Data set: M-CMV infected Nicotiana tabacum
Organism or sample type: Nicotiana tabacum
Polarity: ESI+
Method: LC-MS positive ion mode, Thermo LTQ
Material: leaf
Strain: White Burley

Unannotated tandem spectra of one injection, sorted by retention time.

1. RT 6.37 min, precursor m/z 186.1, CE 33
strong (>30%): 153.8 167.0 168.0 168.9
medium (5-30%): 110.0 139.1 151.1 153.1 157.0 171.9

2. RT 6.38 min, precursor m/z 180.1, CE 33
strong (>30%): 132.9 134.0 163.0
medium (5-30%): 132.0 135.0 148.0 160.9 162.0
weak (<5%): 147.1 151.1

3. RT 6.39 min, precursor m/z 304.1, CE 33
strong (>30%): 286.8
medium (5-30%): 199.1 286.1
weak (<5%): 270.9 272.1 285.2

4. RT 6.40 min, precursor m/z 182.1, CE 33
strong (>30%): 133.1 134.1 149.9
medium (5-30%): 135.0 148.8 163.1 164.1 165.1 167.8
weak (<5%): 136.0

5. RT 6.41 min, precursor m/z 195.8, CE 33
strong (>30%): 164.0
medium (5-30%): 163.2
weak (<5%): 181.7

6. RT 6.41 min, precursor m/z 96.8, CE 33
strong (>30%): 96.9
weak (<5%): 68.9

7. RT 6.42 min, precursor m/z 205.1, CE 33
strong (>30%): 170.0 186.1 187.1
medium (5-30%): 148.9 169.0 188.1
weak (<5%): 159.0 173.0

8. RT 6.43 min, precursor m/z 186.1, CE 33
strong (>30%): 153.7 167.1 167.9 169.0
medium (5-30%): 110.0 151.1 171.8
weak (<5%): 139.0 149.0 157.0

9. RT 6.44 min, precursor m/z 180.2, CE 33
strong (>30%): 133.0 134.0 163.1
medium (5-30%): 132.1 135.1 147.9 161.1 162.1
weak (<5%): 151.0 180.2

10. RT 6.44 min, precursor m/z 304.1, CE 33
strong (>30%): 286.9
medium (5-30%): 199.1 286.3
weak (<5%): 110.9 272.0 285.4

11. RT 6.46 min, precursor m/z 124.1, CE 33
strong (>30%): 106.9 123.9
weak (<5%): 67.8 94.9 106.1

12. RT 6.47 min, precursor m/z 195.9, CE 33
strong (>30%): 163.9
medium (5-30%): 181.6

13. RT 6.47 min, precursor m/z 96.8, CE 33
strong (>30%): 96.9
weak (<5%): 79.0

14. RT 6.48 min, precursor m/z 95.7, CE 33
strong (>30%): 95.0 96.0

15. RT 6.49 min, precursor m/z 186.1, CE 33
strong (>30%): 153.8 167.0 168.1 169.0
medium (5-30%): 110.0 149.1 151.1 157.0 169.9 171.8

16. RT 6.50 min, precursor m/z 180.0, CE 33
strong (>30%): 133.0 134.0 163.0
medium (5-30%): 131.8 134.9 151.0 161.0 162.3
weak (<5%): 146.9 147.9

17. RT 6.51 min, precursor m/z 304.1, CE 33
strong (>30%): 286.9
medium (5-30%): 199.0 286.2
weak (<5%): 285.4

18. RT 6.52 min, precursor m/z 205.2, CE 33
strong (>30%): 186.2 187.2
medium (5-30%): 149.1 168.9 170.0 188.0
weak (<5%): 159.1 174.0

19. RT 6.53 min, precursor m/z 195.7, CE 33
strong (>30%): 163.9
medium (5-30%): 163.2 181.6
weak (<5%): 177.1

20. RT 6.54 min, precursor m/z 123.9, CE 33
strong (>30%): 107.1 123.9
medium (5-30%): 67.9
weak (<5%): 94.9 106.1

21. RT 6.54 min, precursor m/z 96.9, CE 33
strong (>30%): 97.0
weak (<5%): 69.0

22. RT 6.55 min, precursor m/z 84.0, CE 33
strong (>30%): 83.8
weak (<5%): 82.9

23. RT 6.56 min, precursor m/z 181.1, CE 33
strong (>30%): 133.0 134.0 163.0
medium (5-30%): 132.1 135.1 148.9 162.2 164.1
weak (<5%): 136.1 161.0

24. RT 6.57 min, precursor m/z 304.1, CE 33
strong (>30%): 287.0
medium (5-30%): 199.2 286.3
weak (<5%): 111.1 285.3

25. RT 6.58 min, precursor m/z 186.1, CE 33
strong (>30%): 153.8 167.1 168.1 169.0
medium (5-30%): 109.8 150.9 153.1 156.9 170.0 171.9

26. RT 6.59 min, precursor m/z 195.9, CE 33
strong (>30%): 163.8
weak (<5%): 181.8

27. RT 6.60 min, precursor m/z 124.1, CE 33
strong (>30%): 106.8 124.0
medium (5-30%): 106.1
weak (<5%): 67.9 95.0

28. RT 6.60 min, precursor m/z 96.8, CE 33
strong (>30%): 96.9
weak (<5%): 55.0 69.0

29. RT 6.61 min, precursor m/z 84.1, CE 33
strong (>30%): 83.8
weak (<5%): 82.9

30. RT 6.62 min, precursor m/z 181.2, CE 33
strong (>30%): 133.1 134.0 163.0
medium (5-30%): 132.2 135.0 149.0 162.1 164.1
weak (<5%): 136.1 161.1

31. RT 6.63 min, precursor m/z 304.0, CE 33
strong (>30%): 286.9
medium (5-30%): 199.1 286.1
weak (<5%): 111.1 272.0

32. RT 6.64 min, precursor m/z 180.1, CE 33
strong (>30%): 133.0 134.1 163.0
medium (5-30%): 132.1 135.1 150.9 161.0 162.0
weak (<5%): 146.9 147.9

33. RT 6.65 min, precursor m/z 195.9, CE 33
strong (>30%): 163.8
weak (<5%): 177.1 181.8

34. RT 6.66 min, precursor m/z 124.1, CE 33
strong (>30%): 107.0 123.9
medium (5-30%): 67.9
weak (<5%): 95.0

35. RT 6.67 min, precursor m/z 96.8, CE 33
strong (>30%): 95.9 96.9

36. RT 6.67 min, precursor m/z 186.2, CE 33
strong (>30%): 153.9 167.1 168.1 169.0
medium (5-30%): 94.8 110.0 151.0 157.0 169.9 171.8

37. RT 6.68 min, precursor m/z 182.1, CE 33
strong (>30%): 133.0 133.9 135.0
medium (5-30%): 136.1 149.9 163.1 164.1
weak (<5%): 149.0 161.9 165.0

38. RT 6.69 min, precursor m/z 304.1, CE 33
strong (>30%): 286.8
medium (5-30%): 199.1

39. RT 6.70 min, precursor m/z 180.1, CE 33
strong (>30%): 133.1 134.1 163.1
medium (5-30%): 132.1 135.0 161.1 162.2
weak (<5%): 146.9 148.0 151.0

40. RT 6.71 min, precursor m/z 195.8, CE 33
strong (>30%): 163.9
medium (5-30%): 163.3 181.6
weak (<5%): 177.1 178.0

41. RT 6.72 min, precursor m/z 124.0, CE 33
strong (>30%): 106.8 124.0
medium (5-30%): 67.8 106.1
weak (<5%): 94.8

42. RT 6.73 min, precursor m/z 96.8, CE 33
strong (>30%): 96.9
weak (<5%): 78.8

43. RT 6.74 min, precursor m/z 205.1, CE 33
strong (>30%): 186.0 187.1
medium (5-30%): 149.0 169.0 170.0 188.0
weak (<5%): 135.0 159.0 171.8 174.0

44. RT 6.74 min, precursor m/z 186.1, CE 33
strong (>30%): 153.9 167.0 168.1 169.0
medium (5-30%): 109.8 139.0 150.9 153.2 156.9 170.0

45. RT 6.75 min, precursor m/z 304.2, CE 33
strong (>30%): 286.8
medium (5-30%): 199.1
weak (<5%): 285.5

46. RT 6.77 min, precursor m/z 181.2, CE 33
strong (>30%): 132.9 134.0 163.0
medium (5-30%): 135.0 149.0 161.9
weak (<5%): 131.9 136.0 160.8 164.1

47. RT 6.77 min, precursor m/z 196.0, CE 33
strong (>30%): 163.8
medium (5-30%): 163.0 181.7
weak (<5%): 177.1 178.0 179.0

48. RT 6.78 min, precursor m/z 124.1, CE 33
strong (>30%): 106.9 124.0
medium (5-30%): 67.9
weak (<5%): 105.9

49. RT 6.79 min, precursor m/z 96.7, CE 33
strong (>30%): 96.8
weak (<5%): 78.7

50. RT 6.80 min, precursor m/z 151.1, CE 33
strong (>30%): 123.0 132.9 151.0
medium (5-30%): 107.0 109.0 122.1 124.0 131.2 131.9
weak (<5%): 88.9

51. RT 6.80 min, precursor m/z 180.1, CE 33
strong (>30%): 133.1 134.0 163.0
medium (5-30%): 132.0 135.1 147.0 150.9 161.0 162.1
weak (<5%): 123.0

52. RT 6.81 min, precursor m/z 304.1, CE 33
strong (>30%): 287.0
medium (5-30%): 199.1 286.3
weak (<5%): 111.0 285.3

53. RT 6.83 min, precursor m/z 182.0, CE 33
strong (>30%): 133.0 134.1 135.0
medium (5-30%): 148.9 163.1 164.0
weak (<5%): 136.0 161.0 162.0 165.1

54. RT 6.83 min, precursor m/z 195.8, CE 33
strong (>30%): 163.9
medium (5-30%): 163.0 177.0 178.0 181.7
weak (<5%): 179.0

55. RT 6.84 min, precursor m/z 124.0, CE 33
strong (>30%): 106.9 123.9
medium (5-30%): 67.8 106.0
weak (<5%): 95.1

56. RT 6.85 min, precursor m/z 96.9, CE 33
strong (>30%): 96.9
weak (<5%): 78.8

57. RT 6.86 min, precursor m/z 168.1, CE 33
strong (>30%): 121.0 149.0 149.9 151.1
medium (5-30%): 122.0 123.0 134.8 139.1 140.1
weak (<5%): 168.1

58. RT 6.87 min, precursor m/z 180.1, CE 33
strong (>30%): 132.9 134.0 163.0
medium (5-30%): 132.1 135.1 146.8 151.1 160.9 162.0
weak (<5%): 123.0

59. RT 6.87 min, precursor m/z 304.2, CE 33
strong (>30%): 286.8
medium (5-30%): 199.2 285.8

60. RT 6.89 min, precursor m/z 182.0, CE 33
strong (>30%): 133.0 133.9 135.0
medium (5-30%): 136.0 163.1 163.9
weak (<5%): 149.0 161.0 162.0 165.0

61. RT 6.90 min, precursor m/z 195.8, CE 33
strong (>30%): 162.9 163.8
medium (5-30%): 177.1 178.0 179.1
weak (<5%): 149.1 167.1 181.4 182.0

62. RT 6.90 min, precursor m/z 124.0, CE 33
strong (>30%): 106.9 124.0
medium (5-30%): 67.8 106.0

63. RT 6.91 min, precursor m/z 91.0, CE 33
strong (>30%): 90.9
medium (5-30%): 73.0
weak (<5%): 61.8

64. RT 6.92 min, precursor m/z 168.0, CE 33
strong (>30%): 121.0 148.9 149.9 151.0
medium (5-30%): 122.1 123.1 134.8 139.0 140.1 168.1

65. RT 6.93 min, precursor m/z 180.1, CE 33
strong (>30%): 132.9 134.0 163.0
medium (5-30%): 132.0 135.0 151.0 160.9 161.9
weak (<5%): 146.8 151.9

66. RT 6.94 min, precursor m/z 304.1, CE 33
strong (>30%): 286.8
medium (5-30%): 199.1 286.2
weak (<5%): 285.4

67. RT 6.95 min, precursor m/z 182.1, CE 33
strong (>30%): 133.0 134.0 135.0
medium (5-30%): 135.9 163.2 164.0
weak (<5%): 161.1 162.1 165.0

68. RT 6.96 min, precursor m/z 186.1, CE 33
strong (>30%): 167.1 168.1 169.1 170.1
medium (5-30%): 94.9 109.9 139.0 142.9 151.1 157.2

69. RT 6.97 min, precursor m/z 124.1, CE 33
strong (>30%): 107.0 123.9
medium (5-30%): 67.9
weak (<5%): 94.9 106.1

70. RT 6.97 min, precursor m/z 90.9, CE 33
strong (>30%): 90.9
medium (5-30%): 72.8
weak (<5%): 60.7 61.9

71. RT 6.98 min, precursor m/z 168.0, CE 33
strong (>30%): 120.9 149.2 149.9 151.1
medium (5-30%): 122.0 123.0 139.0 140.0
weak (<5%): 134.7 168.1

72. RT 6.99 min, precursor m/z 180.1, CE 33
strong (>30%): 132.9 134.0 163.1
medium (5-30%): 132.0 135.1 151.1 161.0 162.1
weak (<5%): 123.0 146.9

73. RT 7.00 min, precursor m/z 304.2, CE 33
strong (>30%): 286.9
medium (5-30%): 199.1 285.9

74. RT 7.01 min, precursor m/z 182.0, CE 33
strong (>30%): 133.0 133.9 135.0
medium (5-30%): 136.1 163.1 164.0
weak (<5%): 161.1 162.1 165.0

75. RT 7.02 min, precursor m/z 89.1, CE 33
strong (>30%): 88.9
medium (5-30%): 60.8
weak (<5%): 71.0

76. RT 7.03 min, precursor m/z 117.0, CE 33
strong (>30%): 83.8 117.0
medium (5-30%): 60.9 73.8 84.9 88.0 89.0 97.9 98.8 99.9

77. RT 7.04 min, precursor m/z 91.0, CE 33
strong (>30%): 90.9
medium (5-30%): 72.9
weak (<5%): 62.0

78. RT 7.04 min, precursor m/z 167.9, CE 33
strong (>30%): 121.0 149.9 151.0
medium (5-30%): 122.1 123.0 138.9 140.0 148.9
weak (<5%): 120.3 132.0

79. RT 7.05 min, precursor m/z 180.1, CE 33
strong (>30%): 133.0 134.0 163.0
medium (5-30%): 131.9 135.0 160.8 161.9
weak (<5%): 122.9 148.0 151.0

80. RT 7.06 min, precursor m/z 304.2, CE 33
strong (>30%): 287.0
medium (5-30%): 199.1 286.3
weak (<5%): 110.9 285.4

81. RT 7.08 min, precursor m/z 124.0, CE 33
strong (>30%): 106.9 123.9
medium (5-30%): 67.9
weak (<5%): 78.9 94.9 106.0

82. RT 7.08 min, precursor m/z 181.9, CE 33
strong (>30%): 133.0 134.0 135.0
medium (5-30%): 136.0 163.1 163.9
weak (<5%): 160.8 162.0 165.0

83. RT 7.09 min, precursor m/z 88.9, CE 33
strong (>30%): 89.0
medium (5-30%): 60.9
weak (<5%): 71.0

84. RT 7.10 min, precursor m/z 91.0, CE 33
strong (>30%): 90.8
medium (5-30%): 73.0
weak (<5%): 61.8 74.0

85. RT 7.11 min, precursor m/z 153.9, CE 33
strong (>30%): 135.9
medium (5-30%): 106.8 109.0 135.1
weak (<5%): 95.0 111.0 125.0 126.0 137.1 153.9

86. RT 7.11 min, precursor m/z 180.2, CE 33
strong (>30%): 133.0 134.0 163.0
medium (5-30%): 132.0 135.1 160.8 161.9
weak (<5%): 123.0 151.1 180.0

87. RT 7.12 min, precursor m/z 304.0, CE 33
strong (>30%): 286.9
medium (5-30%): 199.1 286.3
weak (<5%): 111.0 285.1

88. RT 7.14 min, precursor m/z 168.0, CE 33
strong (>30%): 120.9 121.9 149.0 149.9 151.2
medium (5-30%): 123.0 124.8 139.0 139.9
weak (<5%): 132.0

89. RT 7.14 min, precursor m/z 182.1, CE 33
strong (>30%): 133.0 133.9 134.9
medium (5-30%): 136.0 163.2 163.9
weak (<5%): 105.0 161.9 165.0

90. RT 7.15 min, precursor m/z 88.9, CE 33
strong (>30%): 88.9
medium (5-30%): 60.9

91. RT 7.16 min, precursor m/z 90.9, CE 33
strong (>30%): 91.0
medium (5-30%): 72.8
weak (<5%): 62.0

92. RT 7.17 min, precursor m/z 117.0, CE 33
strong (>30%): 83.9 117.2
medium (5-30%): 60.9 74.0 84.9 87.8 88.9 98.0 98.9 99.9

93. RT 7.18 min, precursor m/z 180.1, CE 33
strong (>30%): 133.0 133.9 163.0
medium (5-30%): 131.9 134.9 151.1 161.2 162.1
weak (<5%): 123.0 180.1

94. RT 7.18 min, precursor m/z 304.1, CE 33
strong (>30%): 286.9
medium (5-30%): 199.1 286.3

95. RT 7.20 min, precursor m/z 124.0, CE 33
strong (>30%): 106.9 124.0
medium (5-30%): 67.8
weak (<5%): 79.1 95.0

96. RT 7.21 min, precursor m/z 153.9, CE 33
strong (>30%): 135.9
medium (5-30%): 134.9
weak (<5%): 95.0 107.1 109.0 124.9 137.0 154.0

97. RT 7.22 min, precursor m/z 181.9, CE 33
strong (>30%): 133.0 133.9 134.9
medium (5-30%): 136.0 163.1 163.9
weak (<5%): 162.0 165.0

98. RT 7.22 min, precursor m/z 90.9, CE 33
strong (>30%): 91.0
medium (5-30%): 72.8
weak (<5%): 72.0

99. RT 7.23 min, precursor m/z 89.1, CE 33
strong (>30%): 88.9
medium (5-30%): 60.9

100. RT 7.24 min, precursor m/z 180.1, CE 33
strong (>30%): 133.0 134.0 163.1
medium (5-30%): 132.1 135.0 151.0 161.0 162.0
weak (<5%): 123.1 152.0

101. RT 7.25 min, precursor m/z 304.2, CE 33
strong (>30%): 287.1
medium (5-30%): 199.2 286.3

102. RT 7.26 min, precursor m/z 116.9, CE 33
strong (>30%): 83.8 99.0 117.1
medium (5-30%): 60.9 73.8 84.9 87.9 98.0 99.9
weak (<5%): 71.9

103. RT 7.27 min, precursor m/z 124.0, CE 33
strong (>30%): 106.9 124.0
medium (5-30%): 67.9
weak (<5%): 79.0 94.9 105.7

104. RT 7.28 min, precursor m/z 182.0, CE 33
strong (>30%): 133.1 134.0 134.9
medium (5-30%): 136.0 163.2 163.9
weak (<5%): 162.0 165.1

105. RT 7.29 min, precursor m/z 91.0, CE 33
strong (>30%): 90.8
medium (5-30%): 73.0
weak (<5%): 74.0

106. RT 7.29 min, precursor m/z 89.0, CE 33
strong (>30%): 88.9
medium (5-30%): 60.9
weak (<5%): 70.9

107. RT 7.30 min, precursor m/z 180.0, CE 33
strong (>30%): 133.1 134.0 163.0
medium (5-30%): 132.0 135.0 151.0 160.9 162.1
weak (<5%): 122.9 152.1

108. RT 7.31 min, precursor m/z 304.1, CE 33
strong (>30%): 286.9
medium (5-30%): 199.2
weak (<5%): 111.1 285.5

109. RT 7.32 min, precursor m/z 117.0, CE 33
strong (>30%): 83.9 117.0
medium (5-30%): 60.8 85.0 88.0 98.0 98.8 99.9
weak (<5%): 73.8 89.0

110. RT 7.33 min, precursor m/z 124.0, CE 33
strong (>30%): 106.9 124.0
weak (<5%): 67.8 94.9 105.9

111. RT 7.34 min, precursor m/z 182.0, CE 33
strong (>30%): 133.1 134.1 135.1
medium (5-30%): 136.1 163.2 164.0
weak (<5%): 162.0 165.1

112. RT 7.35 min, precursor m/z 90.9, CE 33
strong (>30%): 91.0
medium (5-30%): 72.9
weak (<5%): 60.9 62.0

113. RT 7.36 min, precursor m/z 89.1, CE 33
strong (>30%): 88.9
medium (5-30%): 60.7

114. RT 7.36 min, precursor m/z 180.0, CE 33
strong (>30%): 133.0 134.1 163.0
medium (5-30%): 132.0 135.1 151.2 161.0 161.9
weak (<5%): 123.1 152.0

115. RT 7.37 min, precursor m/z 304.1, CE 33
strong (>30%): 286.9
medium (5-30%): 199.2 286.3
weak (<5%): 110.9 198.5 285.0

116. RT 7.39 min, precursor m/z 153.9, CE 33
strong (>30%): 135.2 135.9
medium (5-30%): 106.8 125.0
weak (<5%): 94.9 108.9 125.9 137.1 154.0

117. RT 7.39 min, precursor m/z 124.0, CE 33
strong (>30%): 106.9 123.9
medium (5-30%): 67.9
weak (<5%): 79.0 94.9 106.0

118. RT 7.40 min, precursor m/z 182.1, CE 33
strong (>30%): 133.1 134.0 135.0
medium (5-30%): 136.0 163.2 164.0
weak (<5%): 105.0 162.0 165.1
